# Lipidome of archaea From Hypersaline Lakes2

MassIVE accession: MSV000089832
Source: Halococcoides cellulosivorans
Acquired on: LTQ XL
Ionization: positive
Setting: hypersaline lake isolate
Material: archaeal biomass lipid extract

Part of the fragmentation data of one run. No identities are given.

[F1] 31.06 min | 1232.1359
TALL, >40%	1230.0133 / 725.7016
MEDIUM, 10-40%	724.6661 / 726.7542 / 1050.1202

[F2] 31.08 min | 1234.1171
TALL, >40%	1232.0764

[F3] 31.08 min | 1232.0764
TALL, >40%	1232.1276

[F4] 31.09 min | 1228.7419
TALL, >40%	723.6829
MEDIUM, 10-40%	724.6804 / 885.0098 / 1047.2262
SHORT, <10%	886.4050 / 325.1082 / 1048.3921 / 443.4714 / 487.0667

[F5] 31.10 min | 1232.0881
TALL, >40%	1232.0859
SHORT, <10%	1230.0784 / 726.7274 / 725.7595 / 724.7057

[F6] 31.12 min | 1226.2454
TALL, >40%	723.5822
MEDIUM, 10-40%	1047.4009 / 443.3851
SHORT, <10%	885.5103 / 884.7969 / 929.2097 / 1046.4219 / 721.7629 / 883.4997 / 324.9903 / 859.1409 / 604.7324 / 884.1782

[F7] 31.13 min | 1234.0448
TALL, >40%	1232.1287

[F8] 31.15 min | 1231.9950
TALL, >40%	1230.0690
MEDIUM, 10-40%	724.6672 / 725.6417 / 726.6974

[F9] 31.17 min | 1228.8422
TALL, >40%	723.6231
MEDIUM, 10-40%	724.6089 / 885.1140 / 1047.3101
SHORT, <10%	1048.5621 / 886.2862 / 486.8732 / 325.1264 / 443.4189

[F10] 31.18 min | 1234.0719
TALL, >40%	1232.0399

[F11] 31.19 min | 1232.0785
TALL, >40%	1230.0781
MEDIUM, 10-40%	725.7020 / 724.7463 / 726.7133

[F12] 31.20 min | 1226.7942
TALL, >40%	723.5798
MEDIUM, 10-40%	885.0959 / 1047.2659
SHORT, <10%	443.4133

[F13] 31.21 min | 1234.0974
TALL, >40%	1232.0940

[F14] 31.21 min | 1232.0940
TALL, >40%	1232.0238

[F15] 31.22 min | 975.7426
TALL, >40%	385.3734 / 931.6370 / 723.5657 / 341.3212 / 353.2895 / 309.2872 / 265.2076 / 441.4236 / 529.3873 / 397.2629 / 887.5964 / 843.7228 / 617.3626
MEDIUM, 10-40%	221.1759

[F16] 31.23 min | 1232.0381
TALL, >40%	1232.0427
SHORT, <10%	1230.0984 / 724.7590 / 726.6599 / 725.7120

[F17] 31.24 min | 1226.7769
TALL, >40%	723.6465
MEDIUM, 10-40%	885.1757 / 1047.2393
SHORT, <10%	443.4354 / 884.0071 / 325.1001

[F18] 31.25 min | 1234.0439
TALL, >40%	1232.0082

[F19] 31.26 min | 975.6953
TALL, >40%	385.3137 / 723.6295 / 341.2951 / 309.2579 / 353.1590 / 265.2324 / 573.3795 / 931.8443 / 485.4007 / 887.6782 / 441.3755
MEDIUM, 10-40%	724.5727 / 221.2376 / 617.5374

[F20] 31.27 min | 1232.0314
TALL, >40%	1232.0259
MEDIUM, 10-40%	1230.1184
SHORT, <10%	726.5789 / 725.6247 / 724.6413

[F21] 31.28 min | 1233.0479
TALL, >40%	1233.0658
MEDIUM, 10-40%	1231.1326

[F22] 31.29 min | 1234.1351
TALL, >40%	1231.9744

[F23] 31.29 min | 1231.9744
TALL, >40%	1232.0714

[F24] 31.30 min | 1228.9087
TALL, >40%	723.5778
MEDIUM, 10-40%	724.5908 / 885.4224 / 1047.1593
SHORT, <10%	1048.3242 / 884.3914 / 486.9762 / 325.1442 / 443.4125

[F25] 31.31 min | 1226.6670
TALL, >40%	723.6844
MEDIUM, 10-40%	885.2518 / 1047.3069 / 723.0671
SHORT, <10%	443.4358 / 721.6789 / 884.3731 / 929.1353 / 325.1144 / 883.3654 / 859.2520

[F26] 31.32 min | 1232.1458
TALL, >40%	1230.1145
SHORT, <10%	724.6741 / 726.7102 / 725.6596 / 723.5422

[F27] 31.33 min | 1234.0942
TALL, >40%	1232.0770

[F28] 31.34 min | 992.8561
TALL, >40%	975.7260 / 976.7509
MEDIUM, 10-40%	975.0292
SHORT, <10%	973.7779 / 385.3208 / 341.3120 / 309.3316 / 265.2892 / 353.2530 / 397.4072 / 441.4115 / 485.3199 / 723.4621 / 529.4995

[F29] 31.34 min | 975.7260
TALL, >40%	385.2557 / 723.5168 / 341.3816 / 309.2538 / 931.6053 / 397.3397 / 485.3303 / 887.6784 / 265.2784 / 353.1918 / 441.3863 / 573.3287
MEDIUM, 10-40%	529.3507 / 843.7106

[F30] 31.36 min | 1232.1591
TALL, >40%	1232.1431
MEDIUM, 10-40%	1230.0254
SHORT, <10%	725.8126 / 726.7783 / 724.6859
